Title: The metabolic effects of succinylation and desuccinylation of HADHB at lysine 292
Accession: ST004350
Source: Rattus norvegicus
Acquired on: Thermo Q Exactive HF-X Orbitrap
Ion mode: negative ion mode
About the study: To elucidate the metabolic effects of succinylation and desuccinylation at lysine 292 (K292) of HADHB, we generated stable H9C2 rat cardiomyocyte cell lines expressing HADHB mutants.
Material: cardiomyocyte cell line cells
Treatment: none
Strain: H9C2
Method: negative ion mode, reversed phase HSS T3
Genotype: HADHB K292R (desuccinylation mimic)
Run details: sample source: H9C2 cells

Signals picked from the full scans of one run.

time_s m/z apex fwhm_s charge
59 130.061 6.6e6 5 -
59 244.022 6.4e6 4 -
59 135.048 6.4e6 5 -
59 154.927 1.4e8 11 -
59 195.051 2.0e7 5 -
59 332.844 1.5e7 10 -
59 266.004 9.7e6 4 -
59 334.841 9.5e6 10 -
60 132.945 1.4e8 11 -
60 216.927 6.9e7 11 -
60 134.942 4.8e7 11 -
60 156.924 4.5e7 10 -
60 274.887 2.7e7 10 -
60 336.886 2.4e7 11 -
60 394.844 1.0e7 10 -
60 135.029 9.7e6 8 -
60 198.917 9.5e6 11 -
60 276.884 8.3e6 10 -
60 252.904 6.2e6 10 -
61 197.022 6.4e6 12 -
62 96.959 7.6e6 7 -
64 197.808 2.0e7 11 -
64 195.810 1.7e7 11 -
64 199.804 1.1e7 11 -
67 133.013 5.2e7 5 1
67 456.844 1.0e7 4 -
67 434.863 9.4e6 4 -
68 96.969 1.5e9 14 1
68 78.958 2.4e8 16 -
68 194.945 1.1e8 5 -
68 176.935 3.3e7 7 -
68 314.904 2.1e7 4 -
68 134.893 1.3e7 5 -
68 249.039 9.5e6 4 -
68 412.882 6.7e6 4 -
68 187.039 6.5e6 5 -
68 151.062 5.0e7 4 1
68 302.533 3.6e7 3 -
68 404.052 3.2e7 4 1
68 305.068 2.6e7 4 2
68 328.059 1.6e7 5 1
68 148.043 1.4e7 4 -
68 323.027 9.5e6 4 -
68 402.010 8.9e6 4 -
68 184.985 7.8e6 7 -
69 306.076 5.4e8 4 1
69 195.044 4.8e8 4 1
69 89.023 4.1e8 7 1
69 96.959 3.5e8 4 -
69 426.021 1.5e8 4 1
69 191.018 9.3e7 4 1
69 611.144 6.0e7 4 1
69 199.036 5.4e7 4 1
69 402.994 5.2e7 5 1
69 346.055 5.0e7 4 1
69 112.936 4.4e7 4 -
69 565.047 3.8e7 4 1
69 606.075 3.4e7 4 1
69 87.008 2.6e7 10 -
69 194.038 2.2e7 4 -
69 540.051 2.0e7 4 1
69 145.013 1.6e7 4 -
69 272.089 1.6e7 4 -
69 662.101 1.5e7 4 -
69 98.955 1.4e7 4 -
69 760.079 1.4e7 4 1
69 114.026 1.3e7 4 -
69 442.015 1.2e7 5 -
69 125.000 1.0e7 4 -
69 216.043 8.1e6 4 -
69 187.000 7.9e6 4 -
69 278.043 7.9e6 4 -
69 113.020 7.8e6 4 -
69 444.032 7.8e6 4 -
69 216.918 6.7e6 16 -
70 128.034 2.6e8 5 1
70 180.066 8.2e7 4 1
70 505.988 1.7e7 12 1
70 279.039 1.3e7 5 -
70 226.012 1.2e7 4 -
70 164.011 6.5e6 5 -
71 266.022 3.7e7 6 1
71 204.022 1.8e7 5 1
71 168.046 2.0e8 5 1
71 116.070 8.5e6 48 -
72 114.055 1.1e7 43 -
72 226.004 6.4e6 5 -
73 137.130 3.2e8 5 1
74 130.086 3.7e8 7 1
74 88.039 1.1e7 49 -
74 160.841 6.9e6 11 -
76 117.018 1.9e7 13 1
77 305.068 6.9e6 4 -
79 180.066 2.7e7 4 1
79 87.008 1.4e7 7 -
80 161.044 7.4e6 28 1
84 103.039 1.2e7 13 1
87 83.024 7.9e6 7 -
90 116.971 6.6e6 25 -
91 178.972 1.1e7 23 -
91 365.135 8.9e6 9 1
93 115.039 8.8e7 16 -
105 89.023 6.5e7 35 -
105 87.008 1.4e7 13 -
106 98.024 7.8e6 13 -
106 262.048 7.3e6 10 1
107 164.071 4.0e8 10 1
107 351.133 1.4e7 8 1
107 147.044 1.0e7 10 1
108 246.074 1.6e7 13 1
108 222.030 1.5e7 12 1
108 284.030 1.3e7 11 1
113 117.055 2.4e7 10 1
118 101.023 2.0e7 308 -
118 87.008 1.3e7 10 -
122 88.039 7.9e6 7 -
123 218.103 2.3e8 7 1
123 316.080 1.5e7 7 1
123 254.080 1.2e7 9 1
124 338.062 7.5e6 8 1
124 276.061 7.4e6 8 1
124 300.106 7.1e6 7 1
127 88.039 7.1e6 88 -
129 87.008 1.3e7 9 -
134 290.117 1.0e7 10 1
134 179.038 1.0e7 15 1
135 208.113 3.4e8 7 1
135 266.071 1.3e7 7 1
135 439.215 1.2e7 4 1
135 328.073 1.2e7 7 1
135 417.235 1.1e7 4 1
135 120.074 6.9e6 5 -
136 207.107 2.5e7 7 -
136 306.092 9.7e6 7 1
136 244.089 9.3e6 5 1
136 203.082 1.9e8 6 1
136 412.203 1.1e7 4 1
136 434.184 1.1e7 5 1
136 116.050 7.1e6 6 -
137 261.040 7.7e6 7 1
137 323.041 6.4e6 6 -
137 285.085 6.2e6 7 1
142 255.991 7.7e6 6 1
142 198.032 2.2e8 5 1
142 280.035 9.6e6 6 1
145 181.049 1.1e7 9 1
145 492.699 1.0e7 6 2
147 78.958 2.2e7 71 -
148 87.008 1.3e7 14 -
148 449.184 8.7e6 6 2
150 141.016 4.3e7 169 -
151 167.019 2.0e7 8 -
151 227.041 7.7e6 8 -
154 87.008 1.3e7 11 -
154 178.972 7.5e6 69 -
154 89.023 5.5e7 6 -
157 129.055 5.7e8 9 1
157 211.058 6.2e6 8 -
161 134.046 2.8e7 6 1
161 332.060 1.6e7 5 1
161 356.101 1.5e7 5 1
168 165.019 6.5e6 12 1
178 178.051 6.3e6 7 -
184 87.008 1.3e7 26 -
186 143.070 7.9e6 57 -
191 231.069 4.3e7 7 1
200 89.023 5.0e7 11 -
200 131.070 2.4e7 10 -
202 186.113 1.5e7 5 1
204 89.023 5.3e7 26 -
204 87.008 1.3e7 7 -
206 274.111 2.7e7 6 1
207 121.028 2.7e7 8 1
212 351.101 1.2e7 8 -
213 307.112 1.4e8 8 1
213 229.134 3.1e7 8 1
213 373.083 6.2e6 10 1
215 173.081 1.2e7 8 1
219 87.008 1.4e7 20 -
221 78.958 1.3e7 7 -
221 159.102 1.1e7 6 1
224 151.039 2.0e7 6 1
228 78.958 1.3e7 14 -
230 89.023 5.0e7 3 -
230 137.023 1.6e7 9 1
231 573.272 1.2e7 5 1
232 87.008 1.2e7 7 -
236 89.023 5.0e7 7 -
236 157.086 1.3e7 53 -
240 353.048 8.6e7 8 1
242 89.023 5.1e7 12 -
246 278.989 2.2e8 7 1
246 266.989 7.0e6 6 -
247 235.001 3.3e8 6 1
247 241.072 3.3e7 5 1
247 150.001 3.1e7 7 1
247 232.984 2.8e7 6 1
247 174.996 1.6e7 6 1
247 169.086 6.2e6 10 -
248 165.040 2.5e8 4 -
248 225.062 1.6e8 4 -
248 149.009 2.4e7 4 -
248 166.039 2.2e7 4 1
248 226.061 1.9e7 4 -
248 167.037 1.6e7 4 -
248 227.057 9.6e6 4 -
248 201.017 7.3e6 5 -
249 187.096 9.5e7 6 1
250 292.108 1.1e7 6 1
250 183.102 9.1e6 5 -
251 184.018 7.9e6 9 -
252 126.060 2.5e9 6 1
252 125.053 1.0e8 7 -
252 275.110 3.6e7 5 1
252 208.064 2.2e7 9 -
253 89.023 5.5e7 12 -
254 121.028 1.7e8 5 1
254 454.110 7.0e6 7 1
254 87.008 1.4e7 22 -
255 78.958 1.4e7 20 -
255 175.096 8.4e6 6 1
257 173.117 1.0e7 5 1
258 155.070 9.8e6 6 1
259 223.028 4.3e7 5 -
259 241.038 1.8e7 5 1
259 277.016 6.6e6 6 -
259 224.028 6.2e6 5 -
262 87.008 1.3e7 9 -
262 78.958 1.2e7 19 -
262 88.039 6.4e6 63 -
263 112.985 2.7e7 29 1
263 182.988 4.3e7 20 1
266 329.191 3.1e7 5 1
266 183.102 9.3e6 7 1
266 141.016 3.0e7 104 -
266 587.287 6.2e6 5 1
270 221.081 1.7e7 5 1
270 87.008 1.3e7 10 -
272 89.023 5.1e7 6 -
274 150.001 1.6e9 5 1
274 138.019 4.1e7 5 1
274 232.003 8.0e6 4 -
275 223.028 6.0e7 4 -
275 241.038 2.2e7 4 1
275 224.028 9.1e6 4 -
278 183.102 1.2e7 6 1
278 78.958 9.6e6 4 -
279 201.113 1.8e7 5 1
281 78.958 1.1e7 25 -
281 171.102 8.2e7 13 1
281 89.023 4.9e7 14 -
281 302.143 6.4e6 5 1
284 192.048 1.6e7 5 1
284 333.092 1.3e7 5 1
289 470.141 1.9e7 4 1
289 228.160 1.5e7 4 1
290 173.117 9.2e6 4 1
291 89.023 4.8e7 4 -
292 126.144 3.6e8 5 1
292 125.138 6.5e7 4 -
292 208.148 6.3e6 5 1
294 149.060 1.0e7 4 1
294 135.044 6.5e6 8 1
295 115.075 1.5e7 5 1
296 183.004 3.8e7 7 1
300 197.118 3.1e7 8 1
301 169.086 1.1e7 5 1
303 89.023 4.9e7 5 -
304 161.059 6.1e7 4 1
304 119.034 5.4e7 322 -
304 146.036 3.5e7 4 1
304 221.081 1.7e7 4 1
304 87.008 1.3e7 21 -
304 133.065 1.1e7 4 1
304 188.951 9.9e6 6 1
305 215.129 2.0e7 5 1
305 165.978 1.6e7 5 1
308 78.958 8.8e6 24 -
309 357.061 6.3e6 4 1
311 242.175 2.7e8 4 1
311 278.153 7.7e6 4 1
311 253.144 6.8e6 4 1
312 173.117 6.6e6 4 1
313 201.113 9.1e6 4 1
314 89.023 4.6e7 14 -
314 152.034 1.7e7 4 1
314 185.118 9.1e6 14 1
316 223.028 2.1e7 5 1
317 88.039 6.9e6 118 -
318 149.060 8.4e7 4 1
320 89.023 4.2e7 25 -
320 526.223 8.4e6 4 1
321 163.075 8.5e7 4 1
321 290.140 1.3e7 4 1
322 522.196 7.1e6 4 1
323 259.097 1.7e7 4 1
323 244.136 9.7e6 7 1
327 229.143 1.7e7 5 1
327 87.008 1.2e7 8 -
329 411.306 6.3e7 5 1
329 78.958 8.2e6 25 -
332 129.091 1.5e7 4 1
332 199.097 7.0e6 4 1
333 261.112 5.7e7 4 1
334 87.008 1.2e7 10 -
335 241.144 2.6e7 4 1
335 221.081 1.4e7 7 1
335 197.154 9.0e6 4 1
335 183.102 6.4e7 4 1
335 139.111 2.0e7 4 1
335 297.047 1.3e7 4 1
337 213.149 8.8e6 4 1
339 215.129 1.6e7 4 1
341 87.008 1.1e7 3 -
342 199.133 1.1e7 10 1
343 297.047 4.2e7 4 1
343 315.057 8.7e6 4 1
344 251.128 9.2e6 7 1
344 249.113 7.7e6 5 1
346 315.180 6.7e6 5 -
347 197.118 2.6e7 4 1
347 153.128 6.9e6 4 1
349 243.160 2.3e7 4 1
350 197.020 1.6e7 5 1
351 241.144 1.3e7 4 1
351 197.154 6.2e6 4 -
353 143.107 2.0e7 4 -
353 285.207 1.4e7 10 1
353 270.207 1.1e7 4 -
353 582.375 7.5e6 30 -
353 276.159 7.4e6 4 -
353 239.059 1.8e9 4 1
353 223.028 1.1e9 4 1
353 275.036 2.1e7 5 1
353 299.080 1.4e7 4 1
353 241.040 1.4e7 4 -
353 226.024 1.3e7 4 -
353 91.021 9.5e6 4 -
353 313.079 7.5e6 3 -
353 243.052 7.1e6 3 -
355 163.075 2.1e7 4 -
355 206.117 1.3e7 4 -
356 253.144 5.9e7 4 1
356 761.578 1.7e7 20 -
356 87.008 1.1e7 64 -
356 209.154 4.0e7 4 1
359 411.306 1.1e9 6 1
359 823.622 4.4e8 4 1
359 116.928 1.2e8 112 -
359 447.281 1.2e8 6 1
359 471.325 6.7e7 6 1
359 509.284 3.1e7 6 1
359 91.513 1.6e7 3 -
359 822.608 1.5e7 3 -
359 117.928 1.5e7 94 1
359 410.300 1.4e7 7 -
359 845.596 1.3e7 5 -
359 846.600 1.2e7 5 1
359 91.625 1.1e7 4 -
359 102.825 8.4e6 7 -
359 474.300 7.3e6 4 1
359 114.933 7.0e6 68 -
361 161.059 1.0e7 7 -
362 143.107 8.6e7 5 -
362 556.421 8.5e6 4 1
362 144.110 1.5e9 5 1
362 226.113 1.0e7 5 -
362 225.149 7.8e6 6 -
362 493.310 7.4e6 11 1
365 213.149 9.5e6 8 -
366 377.012 9.3e6 8 1
367 177.092 2.0e7 5 1
368 293.175 2.6e7 5 1
368 257.176 1.1e7 5 1
368 236.105 8.1e6 4 -
369 167.107 1.3e7 5 1
369 155.107 1.1e7 5 1
369 582.375 7.6e6 28 -
372 221.103 5.0e7 5 1
372 281.125 2.0e7 5 1
372 298.166 9.3e6 5 1
372 149.060 6.5e6 14 1
374 299.027 1.0e7 6 -
377 247.133 6.7e6 5 1
378 395.311 4.1e7 4 1
378 455.332 1.2e7 4 1
378 87.044 7.0e6 8 -
380 211.134 2.8e8 5 1
380 167.143 3.4e7 5 1
380 154.063 2.0e7 5 1
380 489.213 1.7e7 6 1
380 251.128 1.3e7 5 1
380 464.313 1.2e7 43 -
381 239.129 4.3e7 5 1
381 195.138 2.1e7 5 1
382 526.317 1.5e7 6 1
382 763.590 9.1e6 30 1
383 160.141 6.3e8 5 1
383 436.338 9.1e6 7 -
383 227.164 8.8e6 6 1
